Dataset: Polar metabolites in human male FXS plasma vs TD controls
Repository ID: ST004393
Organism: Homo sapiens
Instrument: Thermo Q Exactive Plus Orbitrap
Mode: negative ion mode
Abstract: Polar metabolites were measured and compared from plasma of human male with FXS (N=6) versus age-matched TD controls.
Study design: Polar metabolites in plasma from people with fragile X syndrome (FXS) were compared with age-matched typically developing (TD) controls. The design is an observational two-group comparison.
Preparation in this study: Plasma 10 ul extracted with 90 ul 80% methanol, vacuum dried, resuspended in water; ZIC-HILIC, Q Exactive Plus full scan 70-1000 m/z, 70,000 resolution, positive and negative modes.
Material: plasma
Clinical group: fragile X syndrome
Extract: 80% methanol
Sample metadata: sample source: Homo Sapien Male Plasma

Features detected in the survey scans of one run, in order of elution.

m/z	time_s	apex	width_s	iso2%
178.072	623	7.0e4	12	-
294.179	623	6.8e4	88	-
192.077	623	6.7e4	14	-
105.045	625	6.8e5	22	-
90.008	625	6.3e5	14	-
147.067	625	5.8e5	23	-
186.078	625	5.6e5	23	-
93.008	625	5.3e5	23	-
189.077	625	4.6e5	24	-
149.046	625	4.2e5	22	-
172.062	625	4.2e5	23	-
187.062	625	4.1e5	37	-
160.051	625	3.9e5	23	-
202.073	625	3.9e5	37	-
144.056	625	3.9e5	26	-
173.046	625	3.8e5	23	-
198.078	625	3.5e5	14	-
216.088	625	3.4e5	37	-
146.035	625	3.3e5	37	-
119.024	625	3.2e5	22	-
123.019	625	3.0e5	9	-
146.071	625	3.0e5	22	-
116.024	625	2.9e5	36	-
173.082	625	2.8e5	23	-
214.073	625	2.7e5	36	-
158.046	625	2.6e5	24	-
184.062	625	2.6e5	37	-
210.078	625	2.6e5	23	-
201.077	625	2.5e5	36	-
97.039	625	2.5e5	22	-
164.046	625	2.5e5	23	-
188.057	625	2.2e5	23	-
183.067	625	2.2e5	14	-
135.055	625	2.2e5	22	-
108.055	625	2.1e5	37	-
166.061	625	2.0e5	23	-
89.013	625	2.0e5	7	-
96.055	625	2.0e5	14	-
178.061	625	2.0e5	13	-
174.066	625	1.9e5	36	-
191.057	625	1.8e5	23	-
185.082	625	1.8e5	23	-
200.057	625	1.8e5	23	-
135.029	625	1.8e5	6	-
158.071	625	1.8e5	33	-
156.056	625	1.7e5	23	-
211.073	625	1.7e5	36	-
119.060	625	1.7e5	22	-
161.082	625	1.6e5	23	-
138.030	625	1.6e5	23	-
135.066	625	1.6e5	22	-
200.094	625	1.6e5	24	-
212.094	625	1.5e5	30	-
155.035	625	1.4e5	13	-
205.072	625	1.4e5	23	-
203.057	625	1.3e5	14	-
151.062	625	1.3e5	24	-
149.035	625	1.3e5	26	-
122.071	625	1.2e5	7	-
255.100	625	1.2e5	14	-
191.093	625	1.2e5	22	-
199.073	625	1.1e5	16	-
239.105	625	1.1e5	9	-
170.046	625	1.1e5	4	-
213.078	625	1.1e5	23	-
176.082	625	1.0e5	37	-
100.003	625	1.0e5	12	-
126.018	625	8.5e4	24	-
231.088	625	8.0e4	4	-
189.041	625	7.3e4	17	-
227.068	625	7.0e4	13	-
239.068	625	6.8e4	7	-
146.045	626	1.4e5	25	-
328.925	626	8.3e4	103	-
108.032	626	7.9e4	13	-
244.084	626	7.1e4	29	-
162.959	627	6.6e4	23	-
168.980	629	7.4e4	10	-
78.958	630	3.5e5	7	-
74.992	630	2.1e5	33	-
96.008	630	2.0e5	23	-
139.050	630	1.8e5	23	-
135.030	630	1.6e5	6	-
137.046	630	1.4e5	6	-
76.003	630	1.0e5	7	-
84.019	630	1.0e5	6	-
274.141	630	9.4e4	10	-
165.066	630	8.0e4	43	-
79.029	630	7.6e4	7	-
97.003	630	7.0e4	7	-
94.040	630	6.4e4	7	-
101.023	632	6.5e5	72	-
113.023	632	6.1e5	38	-
95.024	632	4.6e5	23	-
124.050	632	4.4e5	7	-
176.057	632	1.3e5	52	-
172.950	632	1.1e5	10	-
172.969	632	8.6e4	27	-
135.030	633	2.1e5	4	-
94.992	633	2.1e5	7	-
